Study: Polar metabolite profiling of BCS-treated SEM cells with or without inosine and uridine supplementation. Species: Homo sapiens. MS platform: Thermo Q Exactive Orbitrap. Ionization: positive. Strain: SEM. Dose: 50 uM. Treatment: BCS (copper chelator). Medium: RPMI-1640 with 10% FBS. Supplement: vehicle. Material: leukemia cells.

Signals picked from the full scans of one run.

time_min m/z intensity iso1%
9.46 384.077 2.0e6 -
9.46 120.066 2.0e6 -
9.46 322.076 1.8e6 -
9.46 321.092 1.6e6 -
9.46 251.087 1.0e6 -
9.46 365.082 1.0e6 -
9.49 226.056 1.7e6 -
9.49 363.053 1.3e6 -
9.51 231.011 8.4e6 7
9.51 263.123 2.3e6 12
9.55 358.097 1.1e6 -
9.63 165.087 1.1e7 -
9.63 278.087 4.2e6 10
9.63 321.092 2.9e6 -
9.63 402.087 2.8e6 -
9.63 130.159 2.4e6 -
9.63 296.097 2.3e6 -
9.63 322.076 2.2e6 -
9.63 384.077 1.8e6 -
9.63 230.066 1.7e6 -
9.63 319.077 1.7e6 -
9.63 365.082 1.6e6 -
9.63 231.097 1.5e6 -
9.63 277.103 1.4e6 -
9.63 366.066 1.2e6 -
9.63 260.076 1.2e6 -
9.63 232.081 1.2e6 -
9.63 340.087 1.2e6 -
9.63 239.066 9.9e5 -
9.63 295.113 9.8e5 -
9.63 303.082 9.7e5 -
9.63 407.043 9.5e5 -
9.63 251.087 9.4e5 -
9.65 335.073 9.9e5 11
9.73 104.107 1.6e6 -
9.79 321.092 1.3e6 -
9.82 232.043 1.4e6 7
9.82 317.047 1.0e6 11
9.88 203.053 2.8e6 7
9.94 347.058 2.2e6 10
10.02 342.103 2.1e6 12
10.04 165.087 4.0e6 -
10.04 278.087 1.7e6 -
10.04 321.092 1.5e6 -
10.06 136.062 1.2e6 -
10.10 442.063 1.7e6 15
10.11 405.009 1.7e6 12
10.13 584.089 9.7e5 19
10.15 226.056 8.0e6 6
10.17 737.993 2.6e6 32
10.19 136.062 2.6e6 -
10.19 291.129 2.1e6 9
10.25 508.003 1.8e7 11
10.25 529.971 3.9e6 25
10.25 570.998 2.0e6 28
10.27 135.048 1.6e6 -
10.33 382.078 3.6e6 12
10.33 74.024 1.0e6 -
10.35 353.093 1.6e6 11
10.37 177.051 5.4e7 6
10.37 134.045 5.1e7 5
10.37 159.040 8.8e6 6
10.37 88.039 3.5e6 3
10.37 116.034 2.0e6 6
10.37 131.045 1.1e6 -
10.39 199.033 9.0e6 6
10.46 362.119 1.7e6 15
10.54 277.103 1.7e6 10
10.60 305.097 4.5e6 12
10.62 166.071 2.7e6 -
10.62 278.087 2.6e6 -
10.62 231.097 1.4e6 -
10.62 321.092 9.3e5 -
10.66 226.056 2.7e6 8
10.66 327.079 2.0e6 -
10.66 242.642 1.6e6 4
10.68 442.063 1.2e6 -
10.71 231.011 4.6e6 7
11.01 262.050 1.6e6 5
11.13 248.076 9.2e5 13
11.19 263.087 9.6e5 10
11.21 428.084 2.4e6 14
11.23 410.073 1.1e6 13
11.25 201.040 1.7e6 9
11.38 215.016 9.5e5 6
11.40 384.077 1.1e6 -
11.48 484.976 1.4e6 -
11.48 502.002 9.6e5 12
11.56 165.088 2.4e6 -
11.60 166.071 1.3e6 -
11.74 361.039 1.2e6 15
11.78 400.089 1.4e6 15
11.80 306.093 1.6e7 11
11.82 263.087 4.3e6 10
11.82 328.075 4.1e6 10
11.82 148.060 1.7e6 -
11.96 402.087 9.6e5 -
12.02 156.077 2.3e6 -
12.33 133.097 1.3e6 6
12.39 156.077 3.1e6 -
12.47 523.998 1.1e6 12
12.67 366.066 1.7e6 12
12.77 156.077 3.4e6 -
13.09 344.058 9.5e6 12
13.09 322.076 8.7e6 12
13.09 304.066 9.5e5 15
13.11 360.032 1.6e6 -
13.11 665.128 1.3e6 25
13.19 156.077 3.9e6 -
13.19 155.127 1.2e6 -
13.35 147.113 1.6e6 -
13.37 165.088 5.7e6 -
13.37 130.086 1.5e6 7
13.39 156.077 4.1e6 7
13.39 137.103 2.2e6 -
13.43 155.127 4.0e6 -
13.98 176.116 1.1e6 7
14.00 175.119 7.4e7 7
14.00 185.127 2.3e7 -
14.00 184.124 1.0e6 -
14.88 165.088 4.5e6 -
15.55 175.119 2.9e6 -
15.57 165.088 3.4e6 -
15.57 156.077 2.5e6 -
15.65 175.119 2.6e6 -
15.65 156.077 2.3e6 -
16.19 156.077 1.9e6 -
16.23 175.119 1.8e6 -
16.42 156.077 1.6e6 -
17.05 128.954 1.3e6 -
